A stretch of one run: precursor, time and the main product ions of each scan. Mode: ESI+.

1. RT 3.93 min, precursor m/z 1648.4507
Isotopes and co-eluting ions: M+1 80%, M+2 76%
mz_array = [149.0454, 167.0557, 168.0564, 217.9232, 217.9485, 221.0849, 222.0864, 225.0434, 226.0437, 227.0217, 227.0437, 239.0952, 240.0966, 241.0938, 281.0508, 285.0098, 286.0107, 299.0619, 300.0634, 301.0630, 305.3360, 341.0202, 344.9778, 355.0705, 356.0714, 357.0678, 359.0286, 360.0290, 361.0274, 415.0373, 417.0352, 418.9969, 429.0896, 430.0905, 431.0830, 1399.6595]
intensity_array = [28, 49, 4, 5, 18, 33, 4, 77, 13, 8, 4, 100, 16, 7, 12, 32, 7, 100, 24, 9, 4, 6, 14, 47, 18, 12, 62, 13, 15, 10, 4, 12, 10, 8, 5, 4]

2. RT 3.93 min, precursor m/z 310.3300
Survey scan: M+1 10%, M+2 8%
mz_array = [83.0861, 217.2481, 287.0063, 310.3304]
intensity_array = [1, 2, 2, 100]

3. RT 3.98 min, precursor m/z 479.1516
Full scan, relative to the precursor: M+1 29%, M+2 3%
mz_array = [97.0112, 479.1519]
intensity_array = [100, 8]

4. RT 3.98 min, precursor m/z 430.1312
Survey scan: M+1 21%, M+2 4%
mz_array = [97.0112, 430.1317]
intensity_array = [100, 6]

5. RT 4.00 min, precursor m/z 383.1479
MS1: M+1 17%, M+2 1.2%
mz_array = [60.9164, 81.0706, 210.0912, 343.1355, 360.0304, 363.1419, 383.1480]
intensity_array = [1, 1, 1, 32, 1, 15, 100]

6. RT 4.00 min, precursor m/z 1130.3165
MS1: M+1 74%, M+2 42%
mz_array = [91.0580, 149.0452, 167.0556, 221.0847, 222.0860, 225.0434, 226.0435, 239.0950, 240.0960, 241.0932, 281.0510, 282.0520, 285.0100, 286.0097, 299.0620, 300.0634, 301.0591, 341.0169, 342.0167, 344.9771, 346.9731, 355.0702, 356.0710, 357.0693, 359.0293, 360.0297, 361.0259, 400.9833, 415.0350, 416.0377, 417.0343, 418.9963, 429.0875, 430.0893, 431.0872, 703.0046]
intensity_array = [38, 40, 51, 42, 8, 64, 15, 92, 24, 12, 13, 6, 41, 7, 100, 28, 21, 12, 6, 10, 8, 68, 34, 24, 70, 35, 26, 6, 12, 6, 8, 7, 20, 9, 11, 8]

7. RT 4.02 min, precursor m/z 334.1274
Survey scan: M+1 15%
mz_array = [274.1093, 294.1151, 314.1214, 334.1273]
intensity_array = [3, 100, 75, 35]

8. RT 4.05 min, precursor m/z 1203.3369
mz_array = [91.0579, 149.0453, 167.0556, 168.0562, 221.0850, 222.0844, 225.0431, 226.0438, 227.0224, 239.0953, 240.0958, 281.0517, 285.0101, 286.0107, 295.1025, 299.0620, 299.9980, 300.0634, 301.6807, 324.9853, 341.0192, 342.9996, 344.9769, 345.9750, 355.0699, 356.0696, 359.0288, 360.0292, 373.0800, 400.9855, 415.0374, 416.0390, 418.9953, 419.9951, 429.0909, 430.0902]
intensity_array = [32, 31, 57, 8, 31, 7, 53, 10, 6, 80, 21, 11, 31, 7, 6, 100, 3, 29, 5, 3, 5, 3, 14, 5, 52, 23, 68, 25, 5, 3, 17, 9, 11, 4, 16, 8]

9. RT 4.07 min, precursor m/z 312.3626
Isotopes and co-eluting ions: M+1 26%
mz_array = [60.0815, 312.3626]
intensity_array = [1, 100]

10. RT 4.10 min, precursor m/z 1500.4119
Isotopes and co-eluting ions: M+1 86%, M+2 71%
mz_array = [149.0455, 167.0560, 168.0575, 218.8399, 221.0849, 222.0845, 225.0432, 226.0431, 227.0215, 239.0953, 240.0958, 241.0922, 281.0516, 285.0099, 286.0113, 295.1035, 299.0620, 300.0626, 301.0585, 341.0202, 344.9790, 355.0704, 356.0714, 357.0670, 359.0283, 360.0302, 361.0279, 415.0376, 416.0409, 418.9954, 419.9950, 425.6716, 429.0885, 430.0901, 468.6468, 906.6691]
intensity_array = [32, 55, 5, 19, 28, 7, 72, 12, 4, 97, 17, 7, 14, 31, 5, 6, 100, 27, 11, 8, 13, 55, 17, 11, 58, 22, 13, 16, 5, 12, 5, 4, 13, 5, 4, 4]

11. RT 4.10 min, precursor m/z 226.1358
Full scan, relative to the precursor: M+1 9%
mz_array = [151.0880, 208.1248, 226.1358]
intensity_array = [1, 1, 100]

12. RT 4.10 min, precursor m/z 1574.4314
mz_array = [149.0445, 167.0559, 168.0565, 221.0847, 225.0435, 226.0426, 227.0194, 239.0954, 240.0964, 241.0925, 281.0504, 285.0107, 286.0100, 295.1040, 299.0623, 300.0625, 301.0605, 301.6860, 313.1123, 341.0180, 344.9774, 355.0704, 356.0707, 357.0679, 359.0291, 360.0305, 361.0256, 400.9847, 415.0384, 418.9962, 419.9955, 429.0874, 712.1294, 712.2734, 855.3994, 1098.5146]
intensity_array = [29, 41, 6, 30, 67, 11, 7, 93, 18, 7, 10, 27, 7, 5, 100, 21, 12, 13, 4, 6, 14, 48, 14, 11, 63, 17, 12, 4, 13, 9, 7, 12, 7, 11, 4, 4]

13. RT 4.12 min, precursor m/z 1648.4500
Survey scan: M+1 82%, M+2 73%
mz_array = [142.2184, 149.0450, 167.0556, 168.0569, 218.2950, 221.0843, 222.0832, 225.0434, 226.0434, 227.0209, 227.0432, 239.0951, 240.0965, 241.0924, 281.0522, 285.0097, 287.0070, 295.1042, 299.0620, 300.0618, 301.0598, 342.9980, 344.9767, 345.9780, 355.0694, 356.0702, 357.0661, 359.0291, 360.0287, 361.0279, 415.0370, 416.0324, 418.9946, 429.0893, 1143.6924, 1355.3065]
intensity_array = [4, 27, 46, 5, 24, 30, 4, 76, 13, 6, 4, 100, 20, 5, 12, 33, 5, 8, 100, 20, 11, 5, 15, 5, 53, 15, 7, 65, 15, 11, 13, 5, 7, 14, 4, 4]

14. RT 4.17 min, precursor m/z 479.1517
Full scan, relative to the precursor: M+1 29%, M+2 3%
mz_array = [97.0112, 479.1521]
intensity_array = [100, 7]

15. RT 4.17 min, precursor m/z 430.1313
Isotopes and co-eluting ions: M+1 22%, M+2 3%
mz_array = [97.0112, 215.0733, 430.1313]
intensity_array = [100, 3, 6]

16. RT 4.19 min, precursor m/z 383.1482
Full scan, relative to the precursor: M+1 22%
mz_array = [81.0705, 210.0905, 301.6829, 343.1356, 360.0280, 363.1420, 383.1481]
intensity_array = [1, 1, 1, 28, 1, 14, 100]

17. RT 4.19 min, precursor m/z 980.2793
mz_array = [73.0475, 91.0580, 129.1466, 149.0453, 167.0558, 184.0729, 215.9936, 216.0199, 221.0844, 225.0432, 227.0214, 239.0952, 268.9783, 281.0510, 285.0101, 295.1020, 299.0620, 324.9873, 326.9679, 331.9442, 341.0171, 342.9983, 344.9774, 355.0705, 359.0288, 373.0815, 400.9856, 415.0359, 418.9948, 429.0897, 460.9555, 463.8652, 475.0026, 503.1093, 912.6524]
intensity_array = [46, 38, 2, 25, 42, 2, 5, 16, 22, 40, 4, 63, 2, 17, 26, 3, 100, 3, 3, 2, 10, 3, 15, 52, 83, 3, 5, 21, 9, 24, 2, 3, 3, 4, 2]

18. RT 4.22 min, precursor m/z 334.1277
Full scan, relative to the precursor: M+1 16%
mz_array = [274.1089, 294.1152, 314.1214, 334.1277]
intensity_array = [4, 100, 73, 36]

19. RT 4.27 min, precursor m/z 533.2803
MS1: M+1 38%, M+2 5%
mz_array = [86.0964, 109.1014, 123.0421, 137.0571, 492.0541, 533.2809]
intensity_array = [1, 1, 1, 1, 1, 100]

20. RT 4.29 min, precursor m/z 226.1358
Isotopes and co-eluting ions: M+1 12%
mz_array = [123.0572, 151.0882, 208.1252, 226.1359]
intensity_array = [1, 1, 1, 100]

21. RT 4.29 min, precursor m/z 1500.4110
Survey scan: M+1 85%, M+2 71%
mz_array = [149.0451, 167.0557, 168.0564, 215.9045, 215.9301, 221.0847, 222.0869, 225.0433, 226.0447, 227.0209, 227.0429, 239.0952, 240.0962, 241.0948, 281.0529, 285.0095, 286.0114, 295.1034, 299.0623, 300.0626, 301.0604, 301.6782, 341.0209, 344.9768, 355.0700, 356.0708, 357.0692, 359.0288, 359.0756, 360.0306, 361.0265, 415.0380, 416.0377, 418.9975, 419.9961, 429.0917]
intensity_array = [31, 59, 5, 24, 11, 35, 7, 63, 10, 6, 6, 100, 22, 8, 12, 27, 5, 5, 88, 27, 9, 6, 6, 17, 49, 22, 11, 69, 5, 17, 13, 16, 6, 9, 6, 11]

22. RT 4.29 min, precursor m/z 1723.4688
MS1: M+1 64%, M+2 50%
mz_array = [149.0451, 167.0557, 168.0559, 221.0850, 222.0842, 225.0194, 225.0433, 226.0425, 227.0192, 227.0423, 239.0953, 240.0965, 241.0934, 281.0521, 285.0093, 286.0122, 295.1035, 299.0620, 300.0632, 301.0603, 301.6317, 344.9764, 355.0701, 356.0706, 357.0675, 359.0291, 360.0294, 361.0269, 415.0354, 416.0387, 417.0374, 418.9954, 429.0881, 430.0866, 712.4185, 712.5602]
intensity_array = [34, 56, 9, 31, 6, 5, 76, 15, 6, 6, 100, 23, 11, 12, 31, 9, 8, 90, 32, 15, 13, 13, 46, 21, 12, 55, 18, 14, 12, 8, 5, 9, 14, 5, 6, 7]

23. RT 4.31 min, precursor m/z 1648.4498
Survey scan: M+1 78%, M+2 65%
mz_array = [123.4351, 149.0451, 150.0457, 167.0558, 221.0841, 222.0837, 225.0433, 226.0435, 227.0224, 239.0952, 240.0968, 241.0927, 266.3100, 281.0528, 285.0099, 286.0090, 299.0620, 300.0626, 301.0598, 301.6354, 341.0173, 344.9756, 355.0706, 356.0699, 357.0705, 359.0284, 360.0298, 361.0255, 373.0833, 415.0376, 416.0375, 418.9940, 429.0874, 430.0877, 482.6746, 703.0295]
intensity_array = [4, 30, 4, 56, 29, 6, 75, 9, 10, 100, 16, 7, 4, 11, 29, 6, 97, 26, 14, 15, 3, 17, 52, 15, 6, 58, 19, 11, 5, 15, 5, 11, 11, 4, 4, 7]

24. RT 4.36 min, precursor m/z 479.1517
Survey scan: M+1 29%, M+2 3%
mz_array = [97.0112, 216.0028, 479.1514]
intensity_array = [100, 2, 7]

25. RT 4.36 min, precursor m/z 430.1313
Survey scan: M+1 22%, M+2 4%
mz_array = [85.0290, 97.0112, 215.0797, 311.2947, 430.1313]
intensity_array = [2, 100, 3, 6, 5]

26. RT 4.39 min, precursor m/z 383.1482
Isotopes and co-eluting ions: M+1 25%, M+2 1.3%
mz_array = [81.0704, 210.0899, 343.1357, 360.0283, 363.1419, 383.1482]
intensity_array = [1, 1, 30, 1, 14, 100]

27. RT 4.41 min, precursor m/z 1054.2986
mz_array = [73.0475, 91.0579, 149.0451, 167.0560, 221.0846, 225.0430, 227.0227, 239.0952, 268.9792, 281.0518, 285.0098, 295.1042, 299.0622, 324.9883, 341.0196, 342.9975, 344.9767, 355.0704, 359.0289, 373.0831, 400.9848, 415.0366, 418.9946, 429.0905, 503.1104]
intensity_array = [47, 30, 24, 41, 25, 46, 5, 67, 3, 12, 32, 3, 100, 3, 6, 3, 18, 85, 68, 4, 4, 19, 10, 13, 2]

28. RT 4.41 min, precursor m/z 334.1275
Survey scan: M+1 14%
mz_array = [274.1090, 294.1151, 314.1214, 334.1275]
intensity_array = [3, 100, 71, 34]

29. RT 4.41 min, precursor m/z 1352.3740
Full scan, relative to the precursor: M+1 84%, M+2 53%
mz_array = [149.0452, 167.0557, 221.0849, 222.0849, 225.0434, 226.0431, 227.0213, 239.0953, 240.0959, 241.0926, 268.9788, 281.0516, 285.0098, 286.0096, 287.0062, 295.1028, 299.0622, 300.0627, 301.0614, 341.0174, 344.9764, 345.9759, 355.0707, 356.0703, 357.0675, 359.0287, 360.0292, 361.0253, 415.0365, 416.0388, 418.9941, 419.9925, 429.0905, 430.0915, 431.0877, 707.3076]
intensity_array = [31, 63, 26, 6, 68, 11, 7, 95, 19, 8, 6, 11, 41, 9, 5, 7, 100, 26, 15, 10, 18, 7, 65, 24, 15, 68, 24, 13, 16, 5, 10, 6, 16, 8, 5, 10]

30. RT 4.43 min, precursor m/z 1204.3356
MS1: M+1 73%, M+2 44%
mz_array = [91.0580, 149.0453, 167.0558, 168.0567, 221.0845, 225.0431, 226.0444, 227.0221, 239.0953, 240.0953, 241.0937, 281.0526, 285.0099, 286.0113, 299.0621, 300.0631, 301.0596, 341.0176, 344.9772, 345.9784, 355.0712, 356.0715, 357.0658, 359.0287, 360.0309, 361.0271, 415.0397, 416.0382, 417.0364, 418.9955, 420.9902, 429.0916, 430.0926, 431.0876, 440.4110, 441.4149]
intensity_array = [31, 27, 60, 7, 30, 53, 12, 6, 75, 18, 12, 12, 32, 8, 100, 28, 20, 5, 16, 6, 52, 21, 15, 70, 23, 19, 15, 7, 5, 10, 5, 14, 9, 8, 11, 7]

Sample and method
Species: Danio rerio
Instrument: Thermo Q Exactive HF-X Orbitrap
Study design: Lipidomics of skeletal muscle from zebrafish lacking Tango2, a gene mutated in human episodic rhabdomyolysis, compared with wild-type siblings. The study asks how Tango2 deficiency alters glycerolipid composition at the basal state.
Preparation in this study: Whole zebrafish (4 weeks) homogenized in MTBE/methanol/water; upper phase dried, reconstituted in IPA. Reversed-phase C18 UPLC, Q Exactive, positive/negative switching, data-dependent MS/MS; LipidSearch.
Sample: material: muscle; genotype: wild type; method: reversed phase C18, positive/negative switching, lipidomics; time: 4 weeks
Data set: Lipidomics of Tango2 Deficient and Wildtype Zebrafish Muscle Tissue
